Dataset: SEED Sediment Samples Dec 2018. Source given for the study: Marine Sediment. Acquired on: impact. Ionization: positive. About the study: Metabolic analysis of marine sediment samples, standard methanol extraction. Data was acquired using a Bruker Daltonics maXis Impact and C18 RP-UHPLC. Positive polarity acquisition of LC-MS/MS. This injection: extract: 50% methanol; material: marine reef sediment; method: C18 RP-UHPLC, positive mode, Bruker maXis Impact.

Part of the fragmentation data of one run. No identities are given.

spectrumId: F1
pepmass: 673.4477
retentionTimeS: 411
mz_array: [673.4482,671.4249,670.3848,607.8636,288.9243,228.2049,227.2013,200.9502,177.1122,133.0849]
intensity_array: [1.00,0.01,0.01,0.01,0.01,0.01,0.05,0.01,0.01,0.01]

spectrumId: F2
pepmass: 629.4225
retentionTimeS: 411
mz_array: [629.4171,627.3986,626.3958,563.8370,563.3431,529.2932,228.2033,227.2009,177.1121,89.0593]
intensity_array: [1.00,0.01,0.01,0.01,0.03,0.01,0.03,0.20,0.01,0.02]

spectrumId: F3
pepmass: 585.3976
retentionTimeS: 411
mz_array: [582.8430,582.3427,228.2049,227.2000,89.0599]
intensity_array: [0.04,0.05,0.12,1.00,0.05]

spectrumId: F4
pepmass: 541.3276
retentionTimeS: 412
mz_array: [541.3273,228.2033,227.2008,133.0853,89.0603]
intensity_array: [1.00,0.02,0.16,0.01,0.01]

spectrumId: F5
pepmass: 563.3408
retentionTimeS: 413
mz_array: [563.3403,560.8336,498.3044,497.8032,497.3018,333.1914,228.2033,227.2009,133.0858]
intensity_array: [1.00,0.01,0.01,0.03,0.06,0.01,0.02,0.14,0.01]

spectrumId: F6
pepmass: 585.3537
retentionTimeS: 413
mz_array: [585.3535,558.0218,541.3340,520.8173,520.3142,519.8167,519.3121,505.2868,497.8056,497.3000,485.7652,483.7682,483.2833,475.7843,475.2854,453.2721,377.2160,277.0999,228.2012,227.2002,133.0864]
intensity_array: [1.00,0.01,0.01,0.02,0.02,0.11,0.18,0.01,0.01,0.04,0.01,0.01,0.01,0.03,0.05,0.01,0.01,0.01,0.03,0.14,0.01]

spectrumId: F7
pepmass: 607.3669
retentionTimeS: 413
mz_array: [607.3666,542.3327,541.8303,541.3260,519.8184,519.3181,505.2744,498.3009,497.8044,497.3011,483.2766,476.2933,475.7976,475.2935,245.1484,227.2009,133.0861]
intensity_array: [1.00,0.04,0.20,0.25,0.07,0.11,0.04,0.08,0.09,0.36,0.04,0.03,0.05,0.12,0.03,0.15,0.03]

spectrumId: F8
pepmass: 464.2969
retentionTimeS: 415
mz_array: [431.2612,377.2163,333.1878,228.2036,227.2003,133.0866,89.0596]
intensity_array: [0.04,0.03,0.03,0.17,1.00,0.02,0.03]

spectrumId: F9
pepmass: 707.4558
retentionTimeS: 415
mz_array: [707.4565,227.2012]
intensity_array: [1.00,0.01]

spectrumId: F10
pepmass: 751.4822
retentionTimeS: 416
mz_array: [751.4828,227.2006]
intensity_array: [1.00,0.01]

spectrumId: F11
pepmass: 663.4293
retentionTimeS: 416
mz_array: [663.8643,663.7734,663.4304]
intensity_array: [0.01,0.02,1.00]

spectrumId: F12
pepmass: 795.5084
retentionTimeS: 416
mz_array: [795.5085,663.4311,227.2008]
intensity_array: [1.00,0.01,0.01]

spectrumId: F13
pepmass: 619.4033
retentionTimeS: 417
mz_array: [619.4041,419.2266]
intensity_array: [1.00,0.01]

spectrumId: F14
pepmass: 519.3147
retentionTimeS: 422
mz_array: [519.3134,517.3771,517.3384,227.2018,128.9558]
intensity_array: [1.00,0.06,0.08,0.06,0.07]

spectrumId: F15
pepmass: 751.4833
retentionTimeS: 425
mz_array: [751.4832,226.9491]
intensity_array: [1.00,0.06]

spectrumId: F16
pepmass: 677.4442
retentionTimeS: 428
mz_array: [677.4436,674.3771,307.2580,226.9492,200.9523]
intensity_array: [1.00,0.01,0.01,0.02,0.04]

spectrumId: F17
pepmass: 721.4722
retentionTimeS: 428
mz_array: [721.4720,719.4832,310.9297,307.2654,226.9549,216.9209,200.9509]
intensity_array: [1.00,0.03,0.02,0.04,0.03,0.02,0.02]

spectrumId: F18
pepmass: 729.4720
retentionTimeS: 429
mz_array: [729.4789,727.4146,708.7491,227.1997,226.9523,216.9202,158.9621]
intensity_array: [1.00,0.04,0.03,0.04,0.03,0.04,0.03]

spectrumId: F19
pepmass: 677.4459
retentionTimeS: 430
mz_array: [677.4449,675.4770,675.4042,674.4220,660.3826,336.9241,307.2618,216.9245,200.9507]
intensity_array: [1.00,0.04,0.09,0.03,0.03,0.04,0.06,0.03,0.13]

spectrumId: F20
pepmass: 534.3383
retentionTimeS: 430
mz_array: [534.3389,532.3518,531.3525,531.2597,262.9212,200.9520,194.9346]
intensity_array: [1.00,0.32,0.73,0.05,0.09,0.05,0.07]

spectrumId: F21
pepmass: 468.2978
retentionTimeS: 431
mz_array: [468.2970,399.2082,140.0675,133.0884]
intensity_array: [1.00,0.02,0.03,0.06]

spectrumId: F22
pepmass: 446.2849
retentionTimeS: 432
mz_array: [446.2838,444.3418,443.3330,443.2987,385.1827,133.0866,89.0585]
intensity_array: [1.00,0.07,0.10,0.12,0.04,0.06,0.03]

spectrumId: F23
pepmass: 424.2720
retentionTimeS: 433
mz_array: [424.2707,421.2704,324.3247,133.0851]
intensity_array: [1.00,0.17,0.12,0.13]

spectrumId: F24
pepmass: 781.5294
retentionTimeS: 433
mz_array: [781.5292,738.7668,738.4277,738.0974,303.2310]
intensity_array: [1.00,0.01,0.01,0.01,0.01]

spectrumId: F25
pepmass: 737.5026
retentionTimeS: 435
mz_array: [737.5027,735.4750,734.4370,705.4290,694.4058,694.0782,303.2342,216.9235,200.9512]
intensity_array: [1.00,0.01,0.01,0.01,0.03,0.03,0.03,0.02,0.01]

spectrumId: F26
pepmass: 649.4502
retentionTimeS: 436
mz_array: [649.4518,612.3813,533.1322]
intensity_array: [1.00,0.02,0.01]

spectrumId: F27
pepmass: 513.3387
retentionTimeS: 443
mz_array: [513.3380,511.1419,287.1430,287.0663,124.9374]
intensity_array: [1.00,0.06,0.05,0.10,0.05]

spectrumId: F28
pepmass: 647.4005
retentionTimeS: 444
mz_array: [647.3980,645.4166,644.4097,626.3823,626.0333,625.7051,625.3638,308.2711,307.2635,216.9189]
intensity_array: [1.00,0.45,0.03,0.03,0.04,0.10,0.07,0.03,0.03,0.05]

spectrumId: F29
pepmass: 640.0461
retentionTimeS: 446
mz_array: [640.0450,596.6883,596.3550,596.0255,481.2626,307.2624,227.1966,128.9553,89.0594]
intensity_array: [1.00,0.04,0.06,0.07,0.04,0.09,0.04,0.05,0.04]

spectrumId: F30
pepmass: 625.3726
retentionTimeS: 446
mz_array: [625.3716,623.0319,622.0289,558.0182,541.0088,540.0071,477.9886,475.9934,455.9870,415.9722,393.9693]
intensity_array: [0.08,0.28,1.00,0.05,0.03,0.14,0.05,0.04,0.02,0.02,0.03]

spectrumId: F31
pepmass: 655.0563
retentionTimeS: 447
mz_array: [655.0554,652.4088,624.3849,612.0234,611.0289,610.6894,307.2616,216.9220,200.9528,158.9632]
intensity_array: [1.00,0.03,0.03,0.03,0.14,0.11,0.08,0.04,0.04,0.06]

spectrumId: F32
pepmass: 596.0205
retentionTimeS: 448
mz_array: [596.0189,594.3508,592.8516,563.3458,552.3338,307.2609,227.2041,221.1420,200.9527,177.1107,133.0832,121.1034]
intensity_array: [1.00,0.02,0.02,0.04,0.05,0.05,0.02,0.02,0.05,0.03,0.03,0.03]

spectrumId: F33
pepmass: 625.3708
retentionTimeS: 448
mz_array: [625.3702,623.0318,622.0286,558.0195,541.0091,540.0062,477.9887,475.9932,455.9881,393.9713]
intensity_array: [0.08,0.24,1.00,0.03,0.03,0.11,0.04,0.02,0.03,0.03]

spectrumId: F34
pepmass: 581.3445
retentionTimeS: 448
mz_array: [581.3456,481.2617,307.2632,303.2487,302.2458,200.9528,174.9538,144.0771]
intensity_array: [1.00,0.04,0.06,0.02,0.17,0.02,0.02,0.02]

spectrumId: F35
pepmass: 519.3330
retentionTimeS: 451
mz_array: [519.3320,517.3732,517.3192,516.3235,128.9510,103.0745,95.0840]
intensity_array: [1.00,0.01,0.01,0.01,0.01,0.02,0.01]

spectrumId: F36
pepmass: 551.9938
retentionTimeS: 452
mz_array: [551.9909,550.3188,519.8429,519.3332,507.9644,128.9535]
intensity_array: [1.00,0.06,0.20,0.49,0.06,0.07]

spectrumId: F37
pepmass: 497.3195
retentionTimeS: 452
mz_array: [497.3193,385.2606,226.9526,158.9636,147.1020,103.0759,90.9790]
intensity_array: [1.00,0.01,0.02,0.02,0.01,0.02,0.02]

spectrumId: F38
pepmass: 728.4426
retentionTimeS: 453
mz_array: [728.4414,725.9316,725.4372,662.9153,662.4078,309.2801,308.2631,307.2633,289.2517,262.9204,200.9533,177.1114,133.0852,89.0598]
intensity_array: [1.00,0.01,0.01,0.01,0.01,0.01,0.01,0.05,0.01,0.01,0.01,0.01,0.01,0.01]

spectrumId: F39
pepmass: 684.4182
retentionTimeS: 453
mz_array: [684.4160,618.3755,508.2737,507.2759,308.2648,307.2633,226.9491,216.9245,177.1087,158.9630,133.0876,123.1189]
intensity_array: [1.00,0.01,0.01,0.01,0.01,0.06,0.02,0.01,0.01,0.01,0.02,0.01]

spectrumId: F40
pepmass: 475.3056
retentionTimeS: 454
mz_array: [475.3052,473.3422,333.1968,200.9512,191.1303,103.0770]
intensity_array: [1.00,0.02,0.02,0.01,0.01,0.02]

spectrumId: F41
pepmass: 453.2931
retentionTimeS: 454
mz_array: [453.2926,103.0764]
intensity_array: [1.00,0.03]

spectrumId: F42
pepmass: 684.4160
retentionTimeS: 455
mz_array: [684.4149,681.4126,597.0247,507.2732,309.2649,307.2623,256.2318,255.2320,226.9491,216.9236,200.9508,177.1121,133.0850,89.0594]
intensity_array: [1.00,0.03,0.02,0.01,0.02,0.03,0.03,0.21,0.03,0.04,0.02,0.01,0.04,0.02]

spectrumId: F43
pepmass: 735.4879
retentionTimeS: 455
mz_array: [735.4865,733.4974,732.4894,706.9222,706.4292,640.3810,507.2739,305.2449,226.9493,158.9628]
intensity_array: [1.00,0.01,0.01,0.01,0.02,0.01,0.01,0.02,0.01,0.01]

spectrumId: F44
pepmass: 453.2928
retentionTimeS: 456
mz_array: [453.2921,147.1046,89.0640]
intensity_array: [1.00,0.02,0.02]

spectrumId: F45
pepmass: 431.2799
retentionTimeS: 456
mz_array: [431.2795,311.2936,226.9554,158.9628,157.0029,90.9758]
intensity_array: [1.00,0.03,0.01,0.04,0.01,0.03]

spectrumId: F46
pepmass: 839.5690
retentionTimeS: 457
mz_array: [839.5704,226.9509]
intensity_array: [1.00,0.01]

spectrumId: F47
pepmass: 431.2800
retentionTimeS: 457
mz_array: [431.2789,311.2931,158.9630,90.9777]
intensity_array: [1.00,0.05,0.15,0.08]

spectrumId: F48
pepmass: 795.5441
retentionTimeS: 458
mz_array: [795.5446,794.9846,794.4845]
intensity_array: [1.00,0.01,0.01]

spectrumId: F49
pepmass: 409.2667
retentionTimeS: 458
mz_array: [409.2669]
intensity_array: [1.00]

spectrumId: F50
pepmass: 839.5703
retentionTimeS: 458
mz_array: [839.5721,837.5223,836.9988,772.4676,368.8830,226.9499]
intensity_array: [1.00,0.03,0.02,0.04,0.02,0.05]

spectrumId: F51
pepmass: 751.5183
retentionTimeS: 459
mz_array: [751.5180,750.9576,750.4548]
intensity_array: [1.00,0.01,0.01]
